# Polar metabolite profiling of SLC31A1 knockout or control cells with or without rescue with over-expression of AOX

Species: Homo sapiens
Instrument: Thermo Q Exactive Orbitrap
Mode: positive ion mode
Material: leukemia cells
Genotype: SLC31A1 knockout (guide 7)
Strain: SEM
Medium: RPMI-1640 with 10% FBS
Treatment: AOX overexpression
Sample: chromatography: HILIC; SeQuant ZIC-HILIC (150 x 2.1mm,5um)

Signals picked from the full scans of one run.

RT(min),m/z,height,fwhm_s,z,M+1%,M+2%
3.71,222.032,8.4e4,21,-,-,-
3.71,199.071,6.4e4,72,-,-,-
3.71,388.086,6.1e4,13,-,-,-
3.71,830.903,5.9e4,7,-,-,-
3.71,118.065,5.5e4,23,-,-,-
3.71,159.113,5.5e4,34,-,-,-
3.71,100.076,5.5e4,43,-,-,-
3.71,122.079,5.0e4,18,-,-,-
3.71,90.547,3.7e4,10,-,-,-
3.73,74.060,2.5e5,15,-,-,-
3.73,133.076,2.1e5,57,-,-,-
3.73,212.164,7.6e4,40,-,-,-
3.73,138.079,5.8e4,29,-,-,-
3.73,167.154,5.7e4,23,-,-,-
3.73,449.980,5.3e4,9,-,-,-
3.73,152.090,4.9e4,34,-,-,-
3.73,428.949,4.6e4,25,-,-,-
3.73,401.081,4.5e4,22,-,-,-
3.73,160.133,3.9e4,15,-,-,-
3.76,270.097,1.1e5,15,-,-,-
3.76,265.062,8.5e4,43,-,-,-
3.76,431.035,6.9e4,16,-,-,-
3.76,199.097,6.0e4,16,-,-,-
3.76,157.133,4.9e4,34,-,-,-
3.76,870.940,4.3e4,21,-,-,-
3.76,213.123,4.0e4,13,-,-,-
3.78,214.090,3.6e5,69,-,-,-
3.78,242.066,1.1e5,48,-,-,-
3.78,140.082,5.7e4,41,-,-,-
3.78,198.149,5.2e4,19,-,-,-
3.78,285.094,5.1e4,81,-,-,-
3.78,175.090,5.0e4,107,-,-,-
3.78,170.100,4.5e4,19,-,-,-
3.78,240.143,3.1e4,12,-,-,-
3.81,258.074,3.0e5,54,-,-,-
3.81,188.128,6.2e4,16,-,-,-
3.81,298.110,3.5e4,25,-,-,-
3.83,257.088,1.9e5,32,-,-,-
3.83,256.966,8.9e4,51,-,-,-
3.83,90.108,8.5e4,13,-,-,-
3.83,412.935,8.0e4,57,-,-,-
3.83,150.027,4.5e4,25,-,-,-
3.86,257.065,3.7e5,53,-,-,-
3.86,116.071,3.6e4,6,-,-,-
3.88,164.055,1.1e5,15,-,-,-
3.88,404.074,8.7e4,18,-,-,-
3.88,285.054,8.3e4,23,-,-,-
3.88,369.109,7.0e4,22,-,-,-
3.88,214.119,6.7e4,34,-,-,-
3.88,169.086,4.7e4,25,-,-,-
3.88,210.087,4.2e4,22,-,-,-
3.88,310.103,4.1e4,15,-,-,-
3.91,269.077,1.2e5,25,-,-,-
3.91,146.045,9.7e4,16,-,-,-
3.91,257.185,8.4e4,38,-,-,-
3.91,127.032,5.4e4,16,-,-,-
3.91,342.100,5.1e4,24,-,-,-
3.91,371.107,4.9e4,9,-,-,-
3.91,274.274,4.3e4,53,-,-,-
3.93,345.117,1.6e5,22,-,-,-
3.93,185.085,7.9e4,12,-,-,-
3.93,156.085,4.8e4,38,-,-,-
3.93,326.134,3.7e4,10,-,-,-
3.93,445.724,3.0e4,15,-,-,-
3.95,237.087,5.3e4,12,-,-,-
3.95,147.055,5.0e4,37,-,-,-
3.95,193.144,4.7e4,9,-,-,-
3.95,276.097,3.8e4,15,-,-,-
3.95,127.050,3.4e4,7,-,-,-
3.98,245.077,4.5e4,41,-,-,-
3.98,198.149,4.1e4,21,-,-,-
3.98,388.086,4.0e4,16,-,-,-
3.98,403.304,3.4e4,19,-,-,-
3.98,175.108,3.0e4,9,-,-,-
4.00,445.108,2.9e5,62,-,-,-
4.00,290.269,3.6e4,16,-,-,-
4.00,193.159,3.6e4,9,-,-,-
4.00,179.064,3.4e4,10,-,-,-
4.05,158.190,7.2e4,54,-,-,-
4.05,217.107,4.0e4,28,-,-,-
4.08,90.108,1.1e5,13,-,-,-
4.08,199.108,4.8e4,31,-,-,-
4.08,124.076,3.0e4,15,-,-,-
4.10,286.092,1.6e5,24,-,-,-
4.10,365.089,7.6e4,56,-,-,-
4.10,168.089,6.4e4,60,-,-,-
4.13,810.002,1.2e5,18,-,-,-
4.13,205.064,7.0e4,21,-,-,-
4.13,413.778,6.3e4,28,-,-,-
4.13,791.556,5.2e4,21,-,-,-
4.13,315.051,4.8e4,35,-,-,-
4.13,272.076,4.4e4,32,-,-,-
4.13,168.104,4.3e4,16,-,-,-
4.13,167.154,4.2e4,12,-,-,-
4.13,150.027,3.7e4,7,-,-,-
4.13,718.569,3.6e4,49,-,-,-
4.13,166.040,3.4e4,10,-,-,-
4.15,202.107,1.3e5,104,-,-,-
4.15,869.937,1.1e5,144,1,40,-
4.15,166.092,8.4e4,24,-,-,-
